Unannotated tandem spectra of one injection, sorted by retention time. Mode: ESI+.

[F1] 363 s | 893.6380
#Ion m/z|RelativeIntensity
81.074|45
83.092|27
85.105|25
95.091|137
97.107|34
109.105|97
111.121|26
123.124|33
125.139|21
135.115|17
137.139|19
151.152|35
153.145|32
154.124|22
186.116|44
211.209|15
225.247|10
234.167|16
266.085|14
284.088|18
299.272|10
299.284|11
313.268|13
332.146|22
336.145|10
371.167|207
372.177|20
523.487|999
523.580|22
524.490|290
525.496|19

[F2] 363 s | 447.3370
#Ion m/z|RelativeIntensity
105.077|139
117.074|162
119.091|269
129.072|195
130.082|124
131.090|399
133.107|221
141.072|296
143.093|494
144.095|123
145.106|999
147.115|192
154.129|313
155.087|354
156.092|185
157.105|208
159.121|254
167.095|147
169.109|288
171.122|388
181.108|298
182.113|160
183.120|609
185.139|436
186.122|125
195.122|178
197.137|333
199.156|204
209.141|292
211.153|172
221.139|233
225.170|167
237.165|306
239.189|125
253.205|210
297.190|122

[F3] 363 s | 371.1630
#Ion m/z|RelativeIntensity
56.041|47
67.062|72
77.044|49
84.084|999
91.060|51
95.086|51
97.102|51
100.030|70
104.055|57
118.974|87
119.090|66
120.081|57
123.123|53
140.023|57
154.126|312
157.069|76
160.038|66
172.071|55
176.149|55
186.112|51
209.120|53
210.871|66
215.993|55
225.005|74
227.882|59
230.015|49
235.067|93
249.845|106
261.177|49
266.227|62
271.860|85
278.869|121
287.860|66
288.864|95
289.879|70
325.352|51

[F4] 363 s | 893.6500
#Ion m/z|RelativeIntensity
55.057|13
81.074|32
83.092|62
85.106|26
95.090|41
95.097|12
97.105|45
98.105|11
99.085|13
109.106|63
111.121|27
137.139|45
153.146|17
186.121|47
206.118|11
217.036|10
225.225|14
266.088|14
284.104|30
299.273|34
328.900|11
353.160|17
371.165|169
372.172|25
440.533|20
477.935|19
514.305|10
523.485|999
523.556|22
524.491|253
525.499|38
634.811|12

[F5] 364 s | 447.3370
#Ion m/z|RelativeIntensity
79.059|158
81.074|305
84.085|613
91.058|399
93.074|495
95.089|596
105.074|792
107.090|304
109.108|207
117.070|264
119.091|499
129.079|315
131.090|552
133.107|263
135.122|212
142.084|164
143.089|364
145.108|999
147.124|227
154.129|192
155.088|212
157.106|263
159.122|484
171.126|426
173.140|305
181.107|188
183.123|291
184.130|182
185.139|276
195.126|167
197.139|246
199.154|215
209.136|344
211.153|222
223.155|182
237.169|164

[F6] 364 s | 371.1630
#Ion m/z|RelativeIntensity
57.054|51
68.062|51
79.060|190
81.074|56
84.084|999
93.076|51
95.088|110
95.096|63
98.988|51
105.080|134
110.101|51
111.048|92
124.112|56
148.119|67
151.122|74
154.129|110
155.015|56
155.128|134
164.119|87
186.122|139
187.123|51
216.059|74
220.829|58
236.849|65
254.259|141
266.091|56
266.108|60
271.845|74
278.891|58
287.857|139
289.857|63
291.207|54
305.872|121
308.332|80
325.343|60
339.175|56

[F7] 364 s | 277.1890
#Ion m/z|RelativeIntensity
107.051|50
107.092|57
109.061|68
117.077|91
119.092|75
123.047|144
129.074|111
130.908|92
131.091|155
132.908|369
133.916|569
134.917|72
135.053|70
141.073|61
143.103|41
144.097|46
149.912|498
150.924|365
150.987|44
151.929|129
154.908|45
167.921|278
168.928|119
179.113|999
180.119|88
183.038|64
198.939|109
200.915|52
201.058|61
201.136|63
202.056|45
217.174|43
218.172|53
219.149|145
235.177|659
236.178|160

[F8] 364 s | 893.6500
#Ion m/z|RelativeIntensity
81.075|15
83.088|26
84.085|14
85.107|20
95.089|81
96.089|16
97.106|31
109.106|80
111.119|65
123.124|17
137.135|40
151.148|58
154.127|47
168.116|11
186.122|14
204.132|27
225.225|41
229.220|32
236.181|37
257.152|11
266.079|30
280.114|40
284.098|18
291.219|15
299.271|13
353.159|30
371.164|216
372.174|31
417.245|24
513.505|15
523.484|999
524.487|240
524.771|19
525.492|18
526.180|18
669.400|11

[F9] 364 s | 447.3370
#Ion m/z|RelativeIntensity
105.074|186
117.077|244
119.089|239
121.105|179
128.067|483
129.076|192
131.090|396
133.108|353
134.110|176
135.120|210
141.075|184
143.090|548
145.106|999
147.120|187
154.128|202
155.090|206
156.100|195
157.106|233
159.123|467
161.136|177
169.106|347
170.112|218
171.122|443
173.138|166
181.110|244
183.122|694
185.138|443
186.141|168
195.123|283
196.127|218
197.138|380
209.139|301
211.151|247
223.155|229
225.171|193
447.336|282

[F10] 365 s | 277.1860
#Ion m/z|RelativeIntensity
82.072|76
95.053|78
105.074|50
107.052|90
115.054|76
117.071|109
119.092|70
123.042|98
123.054|87
128.065|44
129.072|74
131.088|60
132.908|386
133.916|457
134.030|47
135.081|71
136.898|52
147.076|58
149.913|410
150.918|126
151.927|242
157.107|79
163.082|80
167.924|346
172.920|69
177.923|60
179.111|923
189.132|52
201.048|70
201.147|50
217.170|130
218.159|89
219.146|215
223.223|49
235.178|999
236.181|156

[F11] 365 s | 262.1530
#Ion m/z|RelativeIntensity
78.992|15
91.057|15
93.061|21
105.075|25
118.081|23
128.069|16
132.907|31
133.910|23
134.108|15
144.087|32
145.096|34
146.062|31
146.103|52
147.069|28
147.102|15
160.085|18
162.100|15
171.084|15
172.083|33
186.100|226
187.105|181
188.112|63
202.130|44
203.140|291
204.140|47
205.082|50
206.094|49
206.125|13
207.090|19
232.105|131
246.122|999
247.126|335
247.254|26
247.817|15
248.129|85
262.151|250

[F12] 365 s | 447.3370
#Ion m/z|RelativeIntensity
79.058|279
84.084|413
91.058|488
93.074|956
95.089|742
105.074|999
107.089|654
119.089|761
121.105|348
128.067|269
129.072|365
131.088|689
133.105|913
135.123|400
143.089|448
144.095|417
145.107|906
146.110|250
147.124|503
157.107|452
159.122|707
161.137|325
169.107|847
171.122|383
172.128|270
181.107|311
183.124|953
185.138|604
195.121|258
197.138|537
199.154|451
209.140|293
211.155|351
237.169|388
251.185|275
347.814|257

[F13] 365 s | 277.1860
#Ion m/z|RelativeIntensity
65.040|46
77.043|49
91.058|115
95.046|80
105.075|53
107.053|53
115.062|68
119.091|62
123.045|96
132.908|273
133.100|93
133.918|420
134.916|81
136.896|63
143.090|81
149.914|352
150.919|345
151.925|126
152.913|51
159.122|110
163.083|185
167.919|68
177.906|74
179.114|990
179.928|74
180.124|59
189.135|93
193.926|50
201.054|183
203.114|68
217.172|151
219.130|61
219.154|47
220.146|80
235.177|999
236.181|217

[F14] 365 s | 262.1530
#Ion m/z|RelativeIntensity
73.052|25
75.051|21
117.074|37
119.081|17
129.072|19
131.065|48
132.085|23
132.910|32
133.918|57
144.087|50
145.069|33
145.089|43
146.100|35
147.073|25
151.932|33
172.084|44
173.087|37
180.002|23
186.097|87
187.103|130
188.107|27
202.132|83
203.138|173
204.136|17
205.079|18
205.090|25
206.089|25
216.145|20
232.107|193
233.108|31
235.089|17
246.120|999
246.152|22
247.125|436
248.123|18
262.150|388

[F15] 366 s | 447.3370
#Ion m/z|RelativeIntensity
105.076|265
107.089|174
117.076|290
119.090|503
128.067|276
129.072|591
130.083|218
131.089|609
133.107|280
141.076|200
142.087|185
143.090|568
145.106|999
147.127|197
153.075|169
154.127|213
155.091|370
157.109|274
159.120|387
165.077|201
169.107|442
171.121|377
181.105|304
183.121|365
185.137|672
186.118|171
194.114|179
195.122|424
196.129|173
197.139|621
199.149|172
209.138|260
211.157|258
235.160|304
237.169|234
447.343|345

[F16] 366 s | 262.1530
#Ion m/z|RelativeIntensity
84.088|83
117.059|24
117.077|51
118.075|16
132.916|23
133.920|23
144.095|16
146.055|17
146.100|45
147.082|44
147.119|16
150.921|23
155.089|22
159.071|28
161.097|18
161.121|16
162.104|25
172.078|59
178.916|17
186.100|101
187.107|157
201.131|17
202.125|72
203.137|241
204.142|61
205.081|73
205.150|19
206.092|31
207.093|16
232.101|171
246.120|999
247.127|350
248.127|37
249.850|16
254.026|31
262.153|293

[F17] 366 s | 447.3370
#Ion m/z|RelativeIntensity
79.059|236
81.076|247
84.085|448
91.057|720
93.074|520
95.090|549
105.073|999
107.089|464
117.073|200
119.089|576
121.105|457
131.092|670
133.107|550
135.120|185
142.081|186
143.089|643
145.106|682
147.122|347
154.131|250
155.091|326
157.106|501
159.121|347
161.139|219
169.107|459
171.121|439
173.140|346
181.107|269
183.124|478
185.138|457
195.126|259
197.139|333
199.154|308
209.130|289
211.153|283
221.143|305
223.154|210

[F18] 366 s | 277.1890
#Ion m/z|RelativeIntensity
91.059|56
95.058|57
105.074|92
117.076|67
119.093|51
123.050|121
129.076|165
131.085|64
132.906|480
133.103|71
133.917|999
134.015|63
134.908|83
135.917|66
137.109|50
149.912|423
150.908|103
150.920|267
151.931|149
154.904|83
155.092|60
159.080|57
163.078|57
167.913|67
167.919|80
167.928|93
179.114|673
179.177|49
180.114|59
180.928|91
201.052|168
203.845|147
217.172|47
219.148|151
235.180|499
236.181|71

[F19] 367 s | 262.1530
#Ion m/z|RelativeIntensity
105.060|22
105.074|22
117.070|24
119.076|32
122.064|29
122.957|25
131.091|24
133.915|48
134.924|25
144.084|70
145.076|58
146.094|29
147.109|21
151.134|21
157.877|38
160.119|123
162.129|25
172.085|22
173.103|25
178.915|28
186.095|221
187.107|91
188.069|22
188.109|101
200.113|63
202.131|85
203.138|208
205.087|39
206.089|25
208.039|27
221.061|28
221.088|22
221.965|73
232.104|217
246.120|999
247.127|560

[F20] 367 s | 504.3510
#Ion m/z|RelativeIntensity
71.088|42
84.081|37
105.072|34
108.081|32
110.074|61
111.112|94
125.097|37
131.094|32
133.114|39
137.073|495
137.115|100
137.128|53
138.074|120
138.113|29
152.040|39
169.098|29
185.002|29
196.116|33
197.138|32
199.078|31
221.172|29
246.087|41
255.141|55
259.152|46
304.003|32
323.205|32
326.252|37
336.246|31
372.033|31
407.297|31
409.782|31
410.280|65
427.803|40
462.287|33
472.259|72
504.351|999

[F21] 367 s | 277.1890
#Ion m/z|RelativeIntensity
93.074|60
105.075|108
110.095|48
120.957|43
125.045|60
129.078|129
132.909|999
133.021|85
133.919|849
134.911|88
135.085|50
136.901|116
149.912|826
150.917|92
151.905|58
151.927|266
153.930|47
154.085|66
154.909|94
156.051|49
159.121|57
163.083|41
167.924|284
171.041|55
173.098|42
176.151|48
179.112|182
180.928|51
183.121|130
195.924|133
201.049|143
207.044|40
209.137|60
219.147|107
235.176|236
236.181|184

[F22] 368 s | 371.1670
#Ion m/z|RelativeIntensity
67.053|58
70.067|127
72.076|63
79.056|56
84.085|999
99.071|58
99.083|61
102.091|61
104.043|58
109.066|90
109.149|58
110.099|626
110.126|63
127.115|68
130.054|58
130.088|136
131.057|66
132.097|168
154.123|122
154.133|202
167.005|66
183.007|73
183.121|58
191.066|68
229.890|68
232.842|68
252.813|58
254.259|58
269.848|83
270.852|58
274.885|90
276.121|73
288.853|115
290.099|66
291.196|117
306.864|58

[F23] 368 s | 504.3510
#Ion m/z|RelativeIntensity
85.053|66
95.082|32
99.013|35
115.031|39
131.069|32
133.096|72
137.072|999
138.077|134
145.108|114
152.040|41
179.002|32
181.103|32
189.133|39
195.123|42
215.146|35
229.155|36
265.000|47
291.182|49
362.275|42
366.244|35
390.097|33
402.793|35
406.258|39
407.801|74
427.303|226
427.788|93
432.135|33
445.153|54
448.715|59
459.246|141
471.413|113
472.239|67
486.337|97
486.357|41
491.253|47
504.354|704

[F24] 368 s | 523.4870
#Ion m/z|RelativeIntensity
67.056|50
69.075|52
70.065|254
70.070|82
71.072|52
81.078|50
84.049|244
93.072|52
95.091|108
99.087|93
100.011|56
102.058|509
103.059|52
107.090|66
109.105|389
115.090|999
153.137|61
187.140|56
215.992|52
219.113|50
222.089|54
226.122|95
233.161|59
237.192|77
240.241|50
251.215|52
265.274|52
270.088|54
291.075|52
365.168|52
369.817|75
390.123|129
394.110|52
401.980|61
472.786|52
498.151|54

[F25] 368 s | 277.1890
#Ion m/z|RelativeIntensity
83.090|41
91.065|46
121.030|88
132.908|790
133.904|169
133.919|999
134.908|170
134.918|90
135.087|104
135.906|41
136.077|44
142.087|44
144.092|77
145.107|78
149.046|47
149.912|845
150.920|447
151.928|218
152.912|46
154.898|291
156.910|43
165.086|47
167.927|243
168.926|67
172.918|41
179.114|222
180.086|71
180.100|46
181.014|51
195.918|95
201.053|107
201.137|108
216.938|184
233.162|50
235.184|160
236.187|114

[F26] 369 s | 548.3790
#Ion m/z|RelativeIntensity
91.058|13
97.102|14
137.073|411
152.039|13
161.115|11
179.080|11
181.138|17
198.147|18
218.105|25
247.103|12
248.036|11
248.100|14
248.128|14
249.077|29
249.091|21
260.157|12
266.119|32
290.119|46
292.819|11
304.135|21
307.208|15
308.013|19
308.130|120
308.209|26
329.822|14
372.141|25
376.086|12
381.225|12
398.739|13
407.785|12
416.301|11
434.302|11
435.319|14
497.211|13
530.365|14
548.379|999

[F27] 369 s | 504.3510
#Ion m/z|RelativeIntensity
81.075|92
102.057|69
107.094|83
109.107|46
121.103|86
135.089|58
137.074|999
137.105|62
138.075|62
161.114|53
182.126|55
197.161|200
264.079|49
266.073|51
266.120|117
305.030|56
306.162|67
323.139|48
325.184|55
325.202|138
326.214|69
334.019|53
363.217|62
372.272|58
390.283|97
397.334|60
407.812|99
410.257|58
410.285|124
425.792|48
425.827|83
425.969|106
463.404|48
472.228|125
486.341|85
504.356|530

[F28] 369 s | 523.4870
#Ion m/z|RelativeIntensity
67.059|69
70.072|41
77.044|32
84.049|196
85.029|51
93.079|34
102.060|460
109.103|76
115.090|999
135.115|53
165.166|38
167.147|32
168.102|44
177.103|36
195.183|70
208.112|41
235.130|38
247.249|57
250.092|38
252.143|32
272.308|30
276.906|43
282.281|41
288.203|30
293.040|35
300.296|39
305.027|30
305.988|30
315.081|54
320.299|36
331.118|88
348.299|57
376.080|31
407.809|35
436.126|36
510.214|31

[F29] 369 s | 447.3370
#Ion m/z|RelativeIntensity
81.074|211
84.084|442
91.059|520
93.075|698
95.091|619
105.075|815
107.090|559
117.072|450
119.091|902
121.104|336
129.074|264
131.090|711
133.107|600
135.123|204
141.078|204
142.084|188
143.091|740
145.107|999
147.123|297
154.128|239
155.092|208
157.106|533
159.123|365
161.137|236
169.104|414
171.123|418
181.111|194
183.123|531
185.140|680
195.125|450
197.137|420
211.152|340
213.170|265
223.149|201
235.158|325
239.190|202

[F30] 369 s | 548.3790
#Ion m/z|RelativeIntensity
94.074|10
123.082|10
124.042|19
135.058|16
137.072|336
138.073|25
152.036|20
153.017|11
167.094|31
180.104|14
182.140|18
184.130|12
194.106|10
211.075|12
217.109|11
221.104|20
246.127|26
248.109|26
266.115|42
267.112|12
290.113|82
308.127|51
309.128|26
406.280|23
406.296|13
412.325|29
434.311|41
435.302|32
453.748|10
455.004|10
467.505|10
478.696|27
504.432|12
507.144|14
530.373|32
548.381|999

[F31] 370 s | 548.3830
#Ion m/z|RelativeIntensity
97.031|52
104.114|33
106.079|15
107.052|25
122.057|39
137.074|545
138.076|25
147.059|24
148.094|19
167.092|16
169.071|18
169.980|74
181.139|31
191.112|35
195.127|63
224.107|25
230.098|16
252.998|33
259.160|16
295.162|18
297.907|19
308.128|133
309.146|16
314.800|18
346.181|21
347.177|20
393.817|16
406.305|77
407.304|25
407.946|16
434.283|20
434.299|34
434.386|42
468.372|15
500.333|40
548.381|999

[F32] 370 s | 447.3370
#Ion m/z|RelativeIntensity
81.074|325
84.085|432
91.058|593
93.075|559
95.089|633
105.074|817
107.091|331
109.107|477
117.073|179
119.091|375
121.108|301
128.065|186
129.071|275
131.088|638
133.104|427
142.080|185
143.088|236
145.106|999
147.121|204
155.091|480
157.107|459
159.122|492
161.135|223
169.107|205
171.120|362
173.141|186
183.122|301
185.139|340
195.123|255
197.134|386
199.154|280
209.138|255
211.150|273
212.156|179
213.174|176
225.170|190

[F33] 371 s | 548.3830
#Ion m/z|RelativeIntensity
84.085|19
85.068|23
122.051|21
123.043|32
134.100|22
137.076|669
137.109|19
152.031|21
176.065|20
181.170|25
195.046|33
218.111|21
225.968|22
248.104|30
249.096|21
266.110|37
266.126|20
269.113|20
282.764|21
290.125|21
291.130|32
308.122|204
309.126|20
314.290|22
329.199|42
343.984|25
356.875|21
393.684|24
423.134|23
434.309|93
454.728|24
458.821|22
502.129|37
512.360|45
530.389|49
548.376|999

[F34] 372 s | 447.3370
#Ion m/z|RelativeIntensity
79.058|173
81.075|288
84.084|669
91.060|581
93.074|746
95.090|394
105.073|655
107.088|194
109.103|180
117.073|362
119.090|398
121.105|312
128.067|270
131.089|426
133.107|425
135.122|135
143.090|244
145.106|999
147.121|472
154.126|140
157.107|320
159.122|373
160.121|140
169.105|399
171.122|563
181.108|177
183.123|393
185.138|153
187.153|200
189.179|138
195.125|265
197.137|356
209.140|238
211.153|363
225.170|225
237.172|133

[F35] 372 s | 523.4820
#Ion m/z|RelativeIntensity
70.068|344
71.090|192
72.093|251
83.091|331
84.049|318
93.075|218
95.093|970
97.078|212
102.053|245
102.061|331
105.069|311
109.106|569
115.091|999
123.121|298
168.097|430
181.104|172
184.082|483
186.076|278
189.078|265
206.110|192
222.135|179
231.121|179
243.101|179
265.073|179
267.129|218
282.283|324
334.834|192
350.811|284
378.063|423
398.006|225
401.997|192
407.797|324
427.794|337
446.132|384
504.441|218
508.209|232

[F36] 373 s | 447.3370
#Ion m/z|RelativeIntensity
81.074|391
84.085|829
91.058|669
93.073|654
95.089|629
105.074|908
106.077|187
107.088|363
109.105|311
115.057|179
117.071|261
119.090|537
121.104|297
128.063|189
129.075|243
131.089|585
133.107|335
135.120|188
143.090|511
145.106|999
147.121|502
154.129|353
155.092|415
157.106|381
159.122|559
169.104|245
171.120|272
173.137|350
182.116|210
183.123|454
185.139|436
193.111|179
197.138|243
199.155|273
209.139|252
211.155|248

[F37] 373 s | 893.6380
#Ion m/z|RelativeIntensity
81.073|24
83.088|29
84.086|21
85.106|16
95.089|90
97.105|22
109.105|65
123.121|22
151.154|19
153.145|13
154.129|18
160.102|12
186.122|42
211.215|39
239.247|42
240.245|13
284.098|40
291.198|13
313.287|13
353.152|12
371.170|164
372.170|28
523.486|999
524.488|205
525.494|28

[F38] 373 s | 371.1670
#Ion m/z|RelativeIntensity
81.074|69
82.071|145
83.081|84
84.049|114
84.085|999
85.089|118
91.059|65
95.053|53
96.087|50
98.982|46
98.989|74
103.046|53
103.880|48
111.049|55
112.081|50
133.102|55
136.117|107
151.132|48
153.146|164
154.130|219
155.135|126
163.134|65
178.126|53
182.993|116
205.884|74
210.097|48
225.176|53
234.845|55
256.187|53
256.224|50
262.851|65
263.777|84
270.839|53
283.241|74
290.865|48
338.863|55

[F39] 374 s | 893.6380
#Ion m/z|RelativeIntensity
69.076|11
81.075|27
83.089|41
84.084|29
85.069|12
95.088|107
97.106|23
109.105|51
111.122|18
123.124|38
124.120|17
153.150|16
154.129|21
186.120|42
192.042|18
211.211|69
239.243|46
257.168|11
284.097|20
285.255|24
291.197|14
353.154|36
371.165|218
372.172|33
523.484|999
524.491|347
525.488|50
634.718|13

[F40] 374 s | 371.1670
#Ion m/z|RelativeIntensity
80.981|37
82.068|72
83.077|91
84.084|999
85.091|35
91.057|35
97.058|40
98.981|62
98.986|81
98.992|84
103.046|44
106.070|48
110.082|35
110.099|108
123.123|52
135.121|38
145.101|87
149.089|38
151.126|68
152.135|40
153.142|278
154.122|37
154.132|37
154.146|37
169.103|35
195.013|238
210.000|47
246.902|37
268.266|35
270.897|37
282.076|52
284.086|43
288.854|52
291.196|138
294.104|99
362.108|35
